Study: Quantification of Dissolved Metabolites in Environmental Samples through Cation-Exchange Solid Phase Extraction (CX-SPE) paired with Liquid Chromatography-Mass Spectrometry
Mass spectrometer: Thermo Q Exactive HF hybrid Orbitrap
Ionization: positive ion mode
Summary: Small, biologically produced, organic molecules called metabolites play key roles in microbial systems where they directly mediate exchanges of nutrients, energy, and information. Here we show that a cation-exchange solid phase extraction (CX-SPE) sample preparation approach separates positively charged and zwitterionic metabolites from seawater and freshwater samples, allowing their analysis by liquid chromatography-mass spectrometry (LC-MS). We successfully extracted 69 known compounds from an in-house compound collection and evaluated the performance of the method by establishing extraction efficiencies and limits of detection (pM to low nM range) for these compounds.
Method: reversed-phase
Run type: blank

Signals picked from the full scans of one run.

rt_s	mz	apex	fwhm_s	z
65	155.560	9.7e4	2	-
65	219.054	9.5e4	4	-
65	293.055	9.0e4	2	-
65	272.171	8.3e4	3	-
65	152.128	8.1e4	3	-
65	307.024	6.8e4	2	-
65	309.019	6.8e4	2	-
65	288.071	6.7e4	3	-
65	261.035	6.1e4	2	-
65	144.541	5.7e4	3	-
65	203.013	5.4e4	2	-
65	428.111	4.6e4	2	-
65	223.010	4.3e4	2	-
66	132.544	9.8e4	2	-
66	300.202	9.4e4	3	-
66	152.107	9.1e4	6	-
66	183.988	5.1e4	3	-
66	151.112	4.2e4	30	-
66	111.044	1.3e5	7	-
66	159.065	1.3e5	2	-
66	146.081	1.0e5	2	-
66	112.031	8.2e4	3	-
66	204.123	5.7e4	2	-
66	167.070	4.7e4	3	-
67	125.037	1.3e5	3	-
67	140.068	4.9e4	11	-
67	111.985	4.2e4	5	-
67	119.049	4.0e4	5	-
67	136.076	2.0e5	3	-
67	109.092	1.1e5	3	-
67	259.115	8.4e4	3	-
67	110.099	6.1e4	2	-
67	162.034	5.0e4	49	-
67	133.975	4.8e4	13	-
67	114.055	4.3e4	13	-
67	99.014	7.2e4	2	-
67	180.045	4.7e4	5	-
67	141.074	4.3e4	10	-
67	197.079	3.9e4	3	-
68	110.522	1.0e5	3	-
68	274.993	6.4e4	15	-
68	172.124	5.9e4	2	-
68	126.119	5.8e4	2	-
68	125.082	5.3e4	33	-
68	142.034	5.1e4	2	-
68	198.011	4.3e4	4	-
68	253.973	4.2e4	58	-
68	108.086	4.0e4	3	-
68	166.086	2.3e5	3	-
68	120.081	1.8e5	3	-
68	155.993	5.1e4	7	-
68	122.033	3.9e4	4	-
68	183.988	6.2e4	2	-
68	114.967	5.5e4	47	-
68	160.987	5.1e4	83	-
69	222.544	7.7e4	4	-
69	99.014	6.6e4	2	-
69	137.015	5.9e4	27	-
69	179.991	5.2e4	60	-
69	214.918	4.1e4	10	-
69	181.026	2.0e5	2	-
69	96.045	1.7e5	3	-
69	226.084	1.6e5	3	-
69	192.115	6.9e4	2	-
69	183.989	6.3e4	8	-
69	129.020	5.7e4	27	-
69	214.254	4.5e4	3	-
69	132.102	5.8e4	6	-
69	198.053	5.1e4	2	-
69	166.108	4.3e4	2	-
69	180.102	4.1e4	4	-
70	149.081	2.2e5	2	-
70	194.139	9.9e4	3	-
70	102.533	5.2e4	2	-
70	137.096	4.4e4	22	-
70	99.056	4.2e4	11	-
70	232.929	6.9e4	89	-
70	233.034	4.6e4	2	-
70	238.144	2.0e5	8	1
70	166.123	6.8e4	4	-
71	138.034	4.2e4	4	-
71	286.942	4.1e4	11	-
71	247.116	3.9e4	3	-
71	151.076	3.9e4	9	-
71	99.014	7.9e4	3	-
71	96.961	6.1e4	52	-
71	111.056	5.3e4	42	-
71	163.003	4.7e4	85	-
71	168.050	4.5e4	3	-
72	182.139	6.6e4	2	-
72	185.559	5.1e4	11	-
72	157.974	4.2e4	17	-
72	160.039	4.0e4	12	-
72	165.112	1.7e5	3	-
72	210.170	1.4e5	2	-
72	187.094	1.3e5	3	-
72	97.969	4.7e4	35	-
72	224.149	3.8e4	3	-
73	97.029	1.8e5	4	-
73	201.074	9.2e4	3	-
73	156.966	5.6e4	48	-
73	103.017	4.9e4	37	-
73	135.946	4.7e4	8	-
73	196.118	4.2e4	3	-
73	179.092	4.0e4	4	-
73	252.160	1.5e5	3	-
73	110.522	8.5e4	5	-
73	196.962	7.0e4	38	-
73	117.091	5.6e4	3	-
73	165.985	4.1e4	5	-
73	180.160	1.7e5	2	-
73	203.023	4.2e4	3	-
74	156.102	4.3e4	5	-
74	152.128	4.3e4	2	-
74	150.091	1.1e5	5	-
74	131.082	6.8e4	12	-
74	99.014	6.6e4	3	-
74	253.577	4.6e4	5	-
75	130.967	1.0e5	3	-
75	184.969	7.6e4	22	-
75	127.112	4.5e4	10	-
75	207.044	4.3e4	4	-
75	104.071	3.9e4	7	-
75	174.985	5.1e4	44	-
75	179.064	4.3e4	22	-
75	392.288	4.0e4	19	-
76	222.545	9.2e4	12	-
76	257.132	3.9e4	4	-
76	152.998	1.7e5	65	-
76	138.091	1.4e5	3	-
76	110.522	8.1e4	2	-
76	102.128	7.1e4	5	-
76	119.050	5.8e4	4	-
76	98.072	4.0e4	21	-
77	99.014	6.1e4	4	-
77	233.112	4.9e4	69	-
77	274.090	4.4e4	6	-
77	130.086	1.2e5	3	-
77	181.084	5.7e4	4	-
77	159.102	4.7e4	4	-
77	146.980	6.4e4	5	-
77	156.041	4.5e4	17	-
77	163.039	4.4e4	11	-
77	203.059	4.4e4	2	-
77	217.097	4.0e4	11	-
77	177.055	1.8e5	41	-
77	236.128	1.0e5	3	-
77	98.061	8.1e4	5	-
77	292.080	6.6e4	38	-
77	132.057	6.5e4	2	-
77	198.957	4.4e4	6	-
77	195.088	4.3e4	17	-
77	331.062	4.1e4	30	-
78	195.115	1.1e5	3	-
78	121.102	5.3e4	19	-
78	126.998	4.9e4	16	-
78	183.988	4.7e4	1	-
78	209.981	4.0e4	32	-
78	107.086	1.6e5	4	-
78	216.100	1.2e5	3	-
78	110.522	1.1e5	3	-
78	223.097	1.1e5	52	-
78	206.175	1.1e5	3	-
78	245.070	8.6e4	2	-
78	141.062	5.9e4	3	-
78	146.961	4.4e4	14	-
78	176.071	4.3e4	3	-
78	311.944	4.2e4	9	-
78	199.097	3.8e4	2	-
78	216.096	2.9e5	106	-
78	130.967	1.4e5	3	-
78	129.554	7.8e4	2	-
78	155.994	6.2e4	15	-
78	231.081	5.9e4	3	-
78	235.170	4.2e4	8	-
78	273.022	4.0e4	4	-
78	239.984	4.0e4	2	-
78	127.112	3.9e4	16	-
79	149.081	6.9e4	2	-
79	185.117	4.7e4	3	-
79	102.533	4.5e4	5	-
79	131.071	4.1e4	5	-
79	245.916	3.9e4	3	-
79	323.102	1.2e5	3	-
79	99.014	8.0e4	2	-
79	213.925	7.6e4	3	-
79	159.565	5.2e4	3	-
79	151.938	4.8e4	11	-
79	103.039	4.7e4	3	-
79	206.154	3.9e4	10	-
79	139.052	2.2e5	3	-
79	277.105	1.8e5	4	-
79	155.107	1.7e5	8	-
79	348.070	9.9e4	79	-
79	231.120	9.6e4	3	-
79	177.112	7.9e4	2	-
79	225.110	7.6e4	3	-
79	254.196	5.5e4	3	-
79	338.254	4.4e4	3	-
80	250.144	2.2e5	3	1
80	133.086	1.1e5	3	-
80	229.073	9.7e4	156	-
80	224.186	4.2e4	1	-
80	235.118	1.1e5	3	-
80	201.110	9.4e4	5	-
80	173.117	7.4e4	3	-
80	240.045	6.6e4	2	-
80	93.070	6.1e4	17	-
81	208.028	1.2e5	2	-
81	129.055	6.8e4	32	-
81	99.014	6.4e4	1	-
81	146.041	6.3e4	4	-
81	115.039	5.7e4	4	-
81	214.046	5.2e4	3	-
81	291.084	4.0e4	1	-
81	196.133	1.4e5	4	-
81	222.546	8.2e4	10	-
81	316.197	6.8e4	5	-
81	207.123	6.5e4	3	-
81	217.029	5.6e4	3	-
81	265.071	4.1e4	3	-
81	145.044	3.9e4	3	-
81	207.065	7.0e4	4	-
81	134.097	5.1e4	6	-
81	344.228	4.2e4	4	-
82	115.076	2.0e5	5	-
82	125.071	1.2e5	3	-
82	110.522	9.9e4	2	-
82	210.044	5.1e4	4	-
82	273.955	4.8e4	26	-
82	150.085	1.6e5	3	-
82	201.034	5.6e4	3	-
82	97.040	4.0e4	17	-
82	116.017	1.3e5	3	-
82	142.098	9.0e4	3	-
82	99.014	6.3e4	2	-
82	143.082	4.7e4	3	-
82	166.086	4.7e4	7	-
82	142.123	4.2e4	4	-
82	163.039	3.8e4	10	-
83	122.060	2.5e5	53	-
83	312.012	5.8e4	3	-
83	126.039	4.1e4	3	-
83	111.985	4.1e4	3	-
83	149.060	7.4e4	4	-
83	321.022	4.2e4	3	-
83	138.055	3.9e4	22	-
83	99.014	7.1e4	3	-
83	204.967	4.2e4	30	-
84	127.076	2.0e5	18	-
84	102.533	6.1e4	5	-
84	143.070	1.1e5	6	-
84	180.138	5.7e4	4	-
84	105.070	4.3e4	18	-
84	284.134	8.3e4	4	-
84	261.962	4.3e4	70	-
85	219.044	4.5e4	5	-
85	144.102	4.3e4	6	-
85	217.097	4.0e4	19	-
85	173.081	5.8e4	4	-
85	141.055	9.0e4	5	-
85	159.065	6.4e4	3	-
85	204.123	4.5e4	3	-
85	139.039	3.9e4	6	-
85	176.092	9.0e4	3	-
85	121.021	4.6e4	48	-
85	135.081	4.5e4	26	-
86	168.102	9.2e4	4	-
86	109.065	8.6e4	27	-
86	127.039	6.0e4	11	-
86	117.103	4.8e4	5	-
86	102.128	3.8e4	5	-
86	164.107	4.5e4	2	-
87	180.102	5.8e4	8	-
87	185.117	4.7e4	2	-
87	261.144	5.0e4	44	-
87	140.144	2.3e5	3	-
87	102.533	5.9e4	5	-
88	183.989	5.3e4	11	-
88	185.081	4.0e4	3	-
88	392.288	3.9e4	106	-
88	110.522	9.0e4	3	-
88	99.014	5.7e4	3	-
88	103.095	5.0e4	5	-
88	167.070	4.1e4	45	-
89	155.070	9.9e4	5	-
89	209.201	7.0e4	6	-
89	214.254	4.8e4	20	-
89	185.117	4.5e4	2	-
89	185.081	4.5e4	2	-
89	225.196	4.3e4	9	-
89	105.963	4.2e4	25	-
90	250.144	2.9e5	3	1
90	230.065	4.6e4	8	-
90	236.128	1.5e5	3	-
91	209.139	2.1e5	3	-
91	202.033	3.9e4	3	-
91	231.121	1.7e5	3	-
91	254.196	1.5e5	3	-
91	223.118	5.6e4	4	-
91	226.165	5.3e4	3	-
91	195.123	4.5e4	4	-
91	274.090	3.9e4	12	-
92	99.014	6.1e4	3	-
92	175.535	4.2e4	15	-
92	245.100	9.5e4	3	-
92	224.186	7.7e4	2	-
92	240.144	7.4e4	3	-
92	252.160	1.1e5	5	-
92	179.128	1.1e5	3	-
92	110.522	1.0e5	2	-
92	224.957	7.6e4	19	-
92	268.176	6.8e4	4	-
92	201.110	6.7e4	3	-
92	185.117	4.1e4	3	-
93	196.155	3.8e4	3	-
93	147.102	1.0e5	3	-
93	192.160	5.6e4	3	-
94	169.086	6.7e4	20	-
94	354.033	5.0e4	35	-
94	110.522	9.1e4	2	-
94	99.014	7.2e4	5	-
94	102.533	5.2e4	11	-
94	149.117	2.2e5	3	-
94	194.175	1.8e5	5	-
94	229.065	4.5e4	2	-
94	216.518	4.1e4	2	-
95	181.084	6.4e4	3	-
95	131.107	4.5e4	2	-
95	140.055	4.0e4	2	-
95	123.081	8.6e4	5	-
95	167.107	1.2e5	18	-
95	297.181	1.7e5	3	-
95	182.154	8.2e4	5	-
95	222.548	5.1e4	4	-
95	251.934	4.6e4	55	-
96	248.186	7.8e4	5	-
96	225.110	6.7e4	8	-
96	254.160	6.6e4	2	-
96	282.192	5.9e4	3	-
96	259.116	5.2e4	8	-
96	110.522	1.1e5	2	-
97	183.988	5.2e4	9	-
97	156.041	4.2e4	20	-
97	133.968	6.9e4	151	-
97	185.117	5.7e4	5	-
97	222.547	7.3e4	15	-
97	264.160	4.7e4	7	-
97	199.097	3.9e4	22	-
98	159.149	1.0e5	4	-
98	96.081	7.7e4	4	-
98	161.065	1.9e5	3	-
98	136.073	1.8e5	4	-
98	115.089	5.8e4	4	-
98	214.254	4.8e4	3	-
98	158.986	4.2e4	9	-
98	130.967	1.1e5	16	-
98	225.996	7.9e4	143	-
98	111.541	6.1e4	5	-
98	138.063	5.5e4	4	-
98	126.555	4.2e4	2	-
99	196.170	7.0e4	4	-
99	367.128	4.3e4	3	-
99	321.131	1.6e5	4	-
99	99.014	8.1e4	4	-
99	133.975	4.4e4	97	-
100	253.165	9.0e4	3	-
100	298.223	5.1e4	3	-
100	360.223	5.1e4	4	-
100	113.024	6.7e4	4	-
100	193.107	6.2e4	3	-
100	270.191	4.3e4	4	-
101	115.076	2.1e5	10	-
101	127.039	1.3e5	4	-
101	210.134	4.6e4	2	-
101	168.055	4.6e4	2	-
101	102.532	4.2e4	9	-
101	238.165	9.6e4	3	-
101	275.147	8.4e4	4	-
101	208.133	4.1e4	5	-
101	302.197	4.5e4	2	-
102	236.186	8.0e4	3	-
102	223.154	5.1e4	7	-
102	191.128	4.6e4	4	-
102	213.110	1.4e5	3	-
102	245.136	6.7e4	7	-
102	111.045	2.0e5	4	-
102	119.086	6.6e4	3	-
102	126.092	4.9e4	4	-
102	186.019	4.0e4	29	-
103	192.138	2.3e5	4	-
103	123.049	4.4e4	7	-
103	111.985	4.1e4	45	-
103	156.102	4.1e4	5	-
103	185.559	3.9e4	6	-
103	308.171	3.8e4	2	-
103	110.522	9.2e4	2	-
103	161.081	8.6e4	3	-
103	203.092	6.9e4	3	-
104	99.014	7.4e4	6	-
